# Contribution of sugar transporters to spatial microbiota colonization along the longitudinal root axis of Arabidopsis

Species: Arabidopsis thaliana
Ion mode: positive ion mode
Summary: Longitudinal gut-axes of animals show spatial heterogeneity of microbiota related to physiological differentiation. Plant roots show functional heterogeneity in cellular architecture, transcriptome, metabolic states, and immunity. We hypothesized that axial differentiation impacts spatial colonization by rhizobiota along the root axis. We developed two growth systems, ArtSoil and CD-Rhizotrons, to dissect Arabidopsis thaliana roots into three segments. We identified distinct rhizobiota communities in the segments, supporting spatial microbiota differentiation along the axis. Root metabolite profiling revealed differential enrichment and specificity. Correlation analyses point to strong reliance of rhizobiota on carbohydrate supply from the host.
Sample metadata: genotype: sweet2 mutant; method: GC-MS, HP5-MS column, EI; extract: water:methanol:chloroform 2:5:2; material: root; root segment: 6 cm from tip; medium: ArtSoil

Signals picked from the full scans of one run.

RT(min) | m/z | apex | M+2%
11.68 | 220.0 | 1.8e3 | -
11.69 | 362.1 | 2.1e3 | -
11.69 | 244.0 | 1.3e3 | -
11.69 | 232.0 | 1.4e3 | -
11.69 | 292.1 | 2.9e3 | -
11.69 | 205.0 | 2.0e3 | -
11.70 | 204.0 | 3.1e3 | -
11.70 | 143.0 | 2.5e3 | -
11.71 | 261.1 | 1.6e3 | -
11.73 | 383.2 | 3.9e3 | 15
11.73 | 83.0 | 2.4e3 | -
11.74 | 66.9 | 1.8e3 | -
11.74 | 201.1 | 1.6e3 | -
11.74 | 313.1 | 1.6e3 | -
11.75 | 129.0 | 4.0e3 | -
11.75 | 198.0 | 2.6e3 | -
11.75 | 157.0 | 1.8e3 | -
11.76 | 247.1 | 3.4e3 | -
11.76 | 257.1 | 1.5e3 | -
11.76 | 89.0 | 1.4e3 | -
11.76 | 304.0 | 1.4e3 | -
11.76 | 203.0 | 1.3e3 | -
11.76 | 156.0 | 2.7e3 | -
11.76 | 100.0 | 2.2e3 | -
11.76 | 155.0 | 1.5e3 | -
11.76 | 235.0 | 1.5e3 | -
11.78 | 259.0 | 1.4e3 | -
11.78 | 82.0 | 1.3e3 | -
11.78 | 224.0 | 3.3e3 | -
11.79 | 130.0 | 8.0e3 | -
11.79 | 70.1 | 4.9e3 | -
11.79 | 110.0 | 4.3e3 | -
11.79 | 184.0 | 3.9e3 | -
11.79 | 221.0 | 1.8e3 | -
11.80 | 134.0 | 4.9e3 | -
11.80 | 205.0 | 1.4e3 | -
11.80 | 146.1 | 6.2e3 | -
11.80 | 116.0 | 2.3e3 | -
11.80 | 106.0 | 2.1e3 | -
11.80 | 250.1 | 8.1e3 | 9
